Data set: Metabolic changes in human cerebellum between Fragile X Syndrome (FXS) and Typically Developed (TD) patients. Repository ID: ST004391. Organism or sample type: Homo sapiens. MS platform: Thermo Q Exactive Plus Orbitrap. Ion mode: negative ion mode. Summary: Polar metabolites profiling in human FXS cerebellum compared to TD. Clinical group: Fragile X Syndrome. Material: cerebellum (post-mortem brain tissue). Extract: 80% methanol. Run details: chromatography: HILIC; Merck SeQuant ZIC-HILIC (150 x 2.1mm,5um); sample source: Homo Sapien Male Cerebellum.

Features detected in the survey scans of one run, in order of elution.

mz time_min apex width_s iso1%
313.071 8.43 4.6e4 7 -
294.976 8.43 3.8e4 6 -
255.932 8.43 3.7e4 9 -
105.988 8.43 3.0e4 13 -
370.929 8.43 2.5e4 16 -
441.035 8.43 2.8e4 22 -
143.915 8.45 1.4e5 61 -
312.937 8.45 6.4e4 12 -
163.999 8.45 5.7e4 19 -
96.976 8.45 4.2e4 29 -
110.999 8.45 2.8e4 33 -
182.854 8.45 2.4e4 6 -
341.109 8.48 1.5e5 13 16
208.984 8.48 1.1e5 9 -
263.925 8.48 4.0e4 10 -
308.956 8.48 3.7e4 13 -
197.937 8.48 3.5e4 17 -
134.912 8.48 3.3e4 22 -
249.055 8.48 3.1e4 11 -
207.036 8.48 3.1e4 9 -
230.039 8.48 2.8e4 9 -
168.049 8.48 2.7e4 22 -
153.027 8.48 2.6e4 7 -
278.043 8.48 2.5e4 8 -
144.915 8.48 2.4e4 15 -
335.053 8.48 2.4e4 9 -
273.943 8.50 1.3e5 16 -
72.008 8.50 4.0e4 26 -
113.060 8.50 3.5e4 33 -
682.129 8.50 2.4e4 17 29
115.050 8.50 2.3e4 13 -
161.056 8.53 2.2e5 16 -
101.060 8.53 1.5e5 118 -
238.870 8.53 1.4e5 15 -
146.965 8.53 9.7e4 9 -
92.024 8.53 8.9e4 7 -
161.913 8.53 8.1e4 17 -
239.871 8.53 7.0e4 17 -
189.077 8.53 6.8e4 6 -
260.971 8.53 6.7e4 10 -
120.056 8.53 6.7e4 13 -
210.038 8.53 4.8e4 10 -
164.115 8.53 4.0e4 16 -
262.105 8.53 3.9e4 9 -
100.039 8.53 3.6e4 52 -
173.046 8.53 3.5e4 4 -
136.918 8.53 3.5e4 16 -
95.984 8.53 3.4e4 15 -
143.045 8.53 3.3e4 12 -
94.029 8.53 3.1e4 16 -
94.992 8.53 3.0e4 19 -
126.055 8.53 2.7e4 12 -
184.061 8.53 2.6e4 7 -
289.980 8.53 2.5e4 12 -
100.003 8.53 2.4e4 6 -
132.056 8.55 1.8e5 10 -
144.066 8.55 1.2e5 13 -
195.905 8.55 1.1e5 17 -
164.895 8.55 4.0e4 30 -
137.060 8.55 3.9e4 209 -
323.029 8.55 2.8e4 13 -
110.024 8.55 2.8e4 22 -
122.024 8.55 2.8e4 30 -
340.796 8.55 2.4e4 12 -
206.046 8.55 2.3e4 9 -
152.923 8.55 2.2e4 7 -
240.871 8.57 1.9e5 16 -
170.045 8.57 8.6e4 15 -
404.105 8.57 6.5e4 13 -
206.163 8.57 3.3e4 16 -
350.040 8.57 3.2e4 6 -
122.966 8.57 2.5e4 9 -
237.871 8.58 1.2e5 16 -
234.872 8.58 1.1e5 15 -
459.045 8.58 3.4e4 15 -
242.873 8.60 7.7e4 16 -
236.870 8.60 6.8e4 16 -
193.035 8.60 5.0e4 17 -
344.033 8.60 4.8e4 10 11
296.942 8.60 4.7e4 20 -
192.911 8.60 4.2e4 17 -
196.903 8.60 3.9e4 10 -
285.988 8.60 3.3e4 13 -
286.061 8.60 2.6e4 14 -
160.948 8.60 2.4e4 13 -
189.053 8.60 2.3e4 12 -
427.984 8.60 2.7e4 10 -
272.884 8.60 2.3e4 16 -
328.059 8.62 2.0e5 10 12
204.051 8.62 1.2e5 12 -
116.958 8.62 3.8e4 29 -
118.932 8.62 3.4e4 22 -
236.067 8.62 3.3e4 13 -
431.092 8.62 3.3e4 13 -
208.020 8.62 3.2e4 6 -
362.994 8.62 3.1e4 10 -
200.173 8.62 2.5e4 23 -
260.982 8.62 2.3e4 12 -
156.066 8.62 2.3e4 15 -
285.964 8.63 2.3e4 9 -
100.932 8.65 2.0e5 6 -
361.997 8.65 1.3e5 12 -
200.056 8.65 1.1e5 10 -
216.853 8.65 9.0e4 13 -
166.028 8.65 6.8e4 13 -
363.992 8.65 6.1e4 13 -
354.004 8.65 5.5e4 7 23
302.073 8.65 5.2e4 9 -
261.073 8.65 4.7e4 7 -
203.960 8.65 4.3e4 13 -
135.894 8.65 4.3e4 20 -
78.958 8.65 3.9e4 4 -
497.095 8.65 3.2e4 7 -
177.965 8.65 3.1e4 7 -
159.970 8.65 3.0e4 7 -
231.023 8.65 3.0e4 7 -
613.161 8.65 2.7e4 8 -
304.115 8.65 2.4e4 16 -
139.006 8.65 2.4e4 12 -
150.001 8.65 2.3e4 6 -
669.081 8.65 2.3e4 10 31
254.078 8.65 8.6e4 10 8
635.143 8.65 3.9e4 7 26
309.076 8.65 2.9e4 13 -
632.269 8.65 2.3e4 7 -
325.991 8.67 1.5e5 7 13
170.996 8.67 5.9e4 28 -
337.063 8.67 4.7e4 10 -
199.133 8.67 4.7e4 205 -
338.074 8.67 3.5e4 7 -
144.110 8.67 3.1e4 12 -
243.062 8.67 2.7e4 17 -
510.052 8.67 2.3e4 6 -
395.019 8.68 2.5e4 9 -
565.097 8.68 2.4e4 10 -
559.088 8.68 2.3e4 9 -
475.112 8.68 2.3e4 9 -
482.026 8.68 2.2e4 7 -
246.971 8.69 2.1e5 9 19
184.970 8.69 1.9e5 10 -
295.094 8.69 1.5e5 13 16
146.037 8.69 1.5e5 10 -
99.925 8.69 1.2e5 9 -
147.042 8.69 1.1e5 7 -
556.165 8.69 9.8e4 10 20
236.030 8.69 9.4e4 16 -
152.534 8.69 9.0e4 16 -
311.980 8.69 8.8e4 13 -
181.976 8.69 8.5e4 13 -
202.980 8.69 7.3e4 10 -
272.089 8.69 5.9e4 13 12
577.053 8.69 5.3e4 9 -
307.008 8.69 4.1e4 13 -
199.986 8.69 3.9e4 6 -
488.163 8.69 3.6e4 9 18
97.028 8.69 3.4e4 10 -
404.008 8.69 3.3e4 9 -
405.066 8.69 3.1e4 10 -
586.058 8.69 2.9e4 10 34
101.932 8.69 2.6e4 10 -
220.147 8.69 2.5e4 14 -
599.195 8.69 2.4e4 10 -
172.141 8.69 2.4e4 7 -
111.044 8.69 2.3e4 19 -
511.045 8.69 2.3e4 12 -
293.099 8.69 2.3e4 4 -
227.960 8.70 2.1e5 7 -
243.977 8.70 1.3e5 9 -
543.115 8.70 1.1e5 9 21
371.001 8.70 4.6e4 13 -
350.017 8.70 2.6e4 14 -
146.039 8.72 1.9e5 11 -
112.039 8.72 1.5e5 6 -
115.039 8.72 1.5e5 19 -
361.102 8.72 1.2e5 9 19
165.959 8.72 1.1e5 9 -
103.058 8.72 9.7e4 16 -
210.910 8.72 9.4e4 9 -
146.063 8.72 7.5e4 10 -
247.970 8.72 7.3e4 10 -
215.960 8.72 6.5e4 9 -
188.067 8.72 5.9e4 13 -
509.050 8.72 5.6e4 9 -
185.117 8.72 5.5e4 363 -
177.039 8.72 3.4e4 10 -
386.131 8.72 3.3e4 10 -
227.165 8.72 3.1e4 16 -
339.003 8.72 3.0e4 9 -
228.944 8.72 2.6e4 10 -
564.076 8.72 3.4e4 10 24
452.090 8.72 2.3e4 10 -
184.001 8.74 7.1e4 17 -
140.011 8.74 6.7e4 9 -
632.078 8.74 5.4e4 10 33
454.134 8.74 4.0e4 10 -
139.980 8.74 3.3e4 7 -
228.960 8.74 3.1e4 7 -
383.084 8.75 2.2e5 10 13
467.060 8.75 3.8e4 9 14
418.020 8.75 2.4e4 14 -
666.144 8.75 2.4e4 10 -
110.984 8.77 1.6e5 14 -
451.087 8.77 1.6e5 10 -
417.022 8.77 1.2e5 10 -
275.971 8.77 8.9e4 20 -
331.055 8.77 7.0e4 13 12
201.965 8.77 6.6e4 14 -
399.058 8.77 6.0e4 10 -
425.137 8.77 6.0e4 13 -
159.102 8.77 5.7e4 7 -
149.060 8.77 4.8e4 12 -
357.134 8.77 4.6e4 16 -
113.034 8.77 4.0e4 10 -
276.998 8.77 4.0e4 10 -
169.123 8.77 3.6e4 163 -
335.075 8.77 2.9e4 13 -
283.228 8.77 2.6e4 4 -
414.126 8.77 2.3e4 7 -
174.114 8.79 2.0e5 6 -
91.029 8.79 1.1e5 13 -
220.974 8.79 5.9e4 10 -
152.995 8.79 5.6e4 11 -
81.044 8.79 5.5e4 11 -
97.028 8.79 5.2e4 7 -
419.017 8.79 4.7e4 10 -
398.996 8.79 2.4e4 13 -
174.063 8.81 2.1e5 6 -
351.014 8.81 1.4e5 10 8
173.081 8.81 5.0e4 9 -
612.171 8.81 4.8e4 9 39
126.030 8.81 4.3e4 54 -
614.053 8.81 3.5e4 7 16
660.073 8.81 3.0e4 9 26
500.233 8.81 2.8e4 17 26
244.141 8.82 1.5e5 14 -
221.971 8.82 1.1e5 13 -
524.067 8.82 3.5e4 9 20
84.008 8.84 2.1e5 78 -
271.972 8.84 2.0e5 20 11
411.079 8.84 1.9e5 12 17
174.025 8.84 1.9e5 11 -
174.055 8.84 1.6e5 7 -
389.097 8.84 1.6e5 10 18
174.022 8.84 1.3e5 9 -
177.047 8.84 1.1e5 16 -
131.060 8.84 6.5e4 156 -
162.957 8.84 6.1e4 226 -
145.988 8.84 5.6e4 7 -
215.046 8.84 4.6e4 13 -
359.050 8.84 3.8e4 13 -
220.178 8.84 3.5e4 9 -
594.146 8.84 2.6e4 7 -
626.137 8.84 2.5e4 9 -
365.058 8.84 2.4e4 13 -
98.023 8.86 1.5e5 102 -
82.028 8.86 9.0e4 4 -
397.115 8.86 8.8e4 9 -
572.163 8.86 8.7e4 7 16
267.072 8.86 8.7e4 17 -
329.112 8.86 7.5e4 11 -
131.034 8.86 7.3e4 24 -
116.071 8.86 5.6e4 70 -
131.082 8.86 5.0e4 14 -
592.070 8.86 4.9e4 8 -
100.039 8.86 4.2e4 20 -
427.053 8.86 3.9e4 11 -
127.050 8.86 3.6e4 10 -
377.014 8.87 5.9e4 11 -
378.011 8.87 2.4e4 9 -
343.076 8.89 1.8e5 13 20
120.065 8.89 1.3e5 202 -
349.089 8.89 1.1e5 12 -
122.984 8.89 7.6e4 16 -
228.064 8.89 6.4e4 11 -
217.138 8.89 4.0e4 17 -
379.009 8.89 2.9e4 10 -
74.991 8.89 2.9e4 7 -
608.110 8.89 2.3e4 9 -
532.155 8.91 6.3e4 7 22
357.107 8.91 5.4e4 9 10
291.951 8.91 4.3e4 12 -
510.052 8.91 4.2e4 9 -
403.006 8.91 3.8e4 9 -
72.008 8.91 3.1e4 20 -
568.101 8.91 2.9e4 9 -
335.003 8.91 1.6e5 9 -
336.999 8.91 6.2e4 9 13
578.055 8.91 2.5e4 7 18
196.022 8.93 1.9e5 14 -
174.052 8.93 1.8e5 7 -
256.963 8.93 5.9e4 7 -
187.024 8.93 5.9e4 11 -
152.011 8.93 5.2e4 14 -
364.993 8.93 4.7e4 9 -
120.056 8.93 4.1e4 13 -
516.158 8.93 3.4e4 17 -
627.123 8.93 3.2e4 14 -
133.026 8.93 2.4e4 10 -
174.017 8.96 1.6e5 13 -
160.060 8.96 1.3e5 13 -
174.056 8.96 1.3e5 11 -
275.964 8.96 1.1e5 19 -
387.045 8.96 9.3e4 9 -
143.959 8.96 7.3e4 13 -
274.152 8.96 6.6e4 13 20
175.024 8.96 4.6e4 25 -
137.060 8.96 4.3e4 31 -
301.065 8.96 3.9e4 13 12
385.129 8.96 3.2e4 13 -
313.959 8.96 2.9e4 14 -
111.044 8.96 2.9e4 10 -
247.039 8.96 2.6e4 12 -
100.003 8.96 2.6e4 23 -
356.985 8.96 2.5e4 12 -
300.049 8.96 1.5e5 25 12
436.145 8.96 2.5e4 9 -
206.958 8.98 1.8e5 13 -
362.998 8.98 1.0e5 9 -
174.059 8.98 5.3e4 6 -
97.028 8.98 4.9e4 15 -
142.050 8.98 3.1e4 9 -
345.034 8.98 3.0e4 9 -
313.058 8.98 2.8e4 6 -
249.055 8.98 2.3e4 4 -
329.060 8.99 1.5e5 8 10
496.036 8.99 3.4e4 9 35
384.980 8.99 2.2e4 10 -
320.988 9.01 2.1e5 9 7
209.953 9.01 6.5e4 15 -
185.056 9.01 5.3e4 9 -
233.955 9.01 4.1e4 13 -
107.049 9.01 2.6e4 16 -
229.961 9.01 2.5e4 10 -
428.072 9.01 2.5e4 10 -
321.985 9.01 2.4e4 7 -
259.018 9.01 2.3e4 13 -
315.097 9.01 2.3e4 10 -
346.055 9.01 5.5e4 9 -
143.975 9.03 1.6e5 10 -
334.126 9.03 6.7e4 9 -
125.964 9.03 6.4e4 9 -
676.093 9.03 4.6e4 11 -
232.955 9.03 3.4e4 7 -
182.988 9.03 3.0e4 39 -
283.105 9.03 2.6e4 25 -
287.050 9.03 8.6e4 7 7
342.970 9.03 4.2e4 8 -
394.135 9.03 2.7e4 7 -
154.011 9.05 1.7e5 10 -
115.920 9.05 9.2e4 13 -
144.974 9.05 4.6e4 35 -
132.034 9.05 4.1e4 7 -
302.993 9.05 3.8e4 7 -
169.985 9.05 3.6e4 12 -
154.061 9.05 3.4e4 20 -
271.948 9.05 2.5e4 9 -
168.049 9.05 2.3e4 6 -
270.932 9.08 1.2e5 9 21
272.054 9.08 5.0e4 12 -
194.004 9.08 3.0e4 10 -
183.138 9.08 2.6e4 18 -
99.044 9.08 2.5e4 29 -
317.008 9.08 1.7e5 8 14
246.146 9.10 1.9e5 12 16
229.012 9.10 1.0e5 12 -
163.062 9.10 5.2e4 17 -
261.097 9.10 4.3e4 10 -
192.988 9.10 3.9e4 7 -
150.066 9.10 3.7e4 10 -
155.070 9.10 2.9e4 31 -
134.046 9.10 2.5e4 23 -
143.034 9.10 2.5e4 22 -
186.114 9.10 2.4e4 10 -
197.154 9.10 2.2e4 6 -
346.071 9.11 2.8e4 12 -
372.964 9.13 5.8e4 10 19
316.061 9.13 4.4e4 6 30
426.023 9.15 2.0e5 11 14
240.871 9.15 1.9e5 38 -
118.926 9.15 1.2e5 15 -
238.870 9.15 1.1e5 38 -
340.125 9.15 3.1e4 77 -
233.939 9.15 2.9e4 11 -
133.008 9.15 2.2e4 7 -
172.105 9.15 2.2e4 15 -
254.015 9.16 3.8e4 37 -
347.019 9.18 4.4e4 13 -
404.105 9.18 4.0e4 32 -
108.020 9.18 3.1e4 4 -
95.984 9.18 3.0e4 41 -
113.034 9.18 2.9e4 31 -
459.046 9.18 2.6e4 26 -
111.008 9.18 2.5e4 20 -
248.097 9.18 2.3e4 15 -
73.028 9.20 1.5e5 9 -
136.891 9.20 9.3e4 50 -
116.932 9.20 3.1e4 7 -
215.067 9.20 3.0e4 9 -
168.102 9.20 2.7e4 29 -
94.925 9.20 2.5e4 34 -
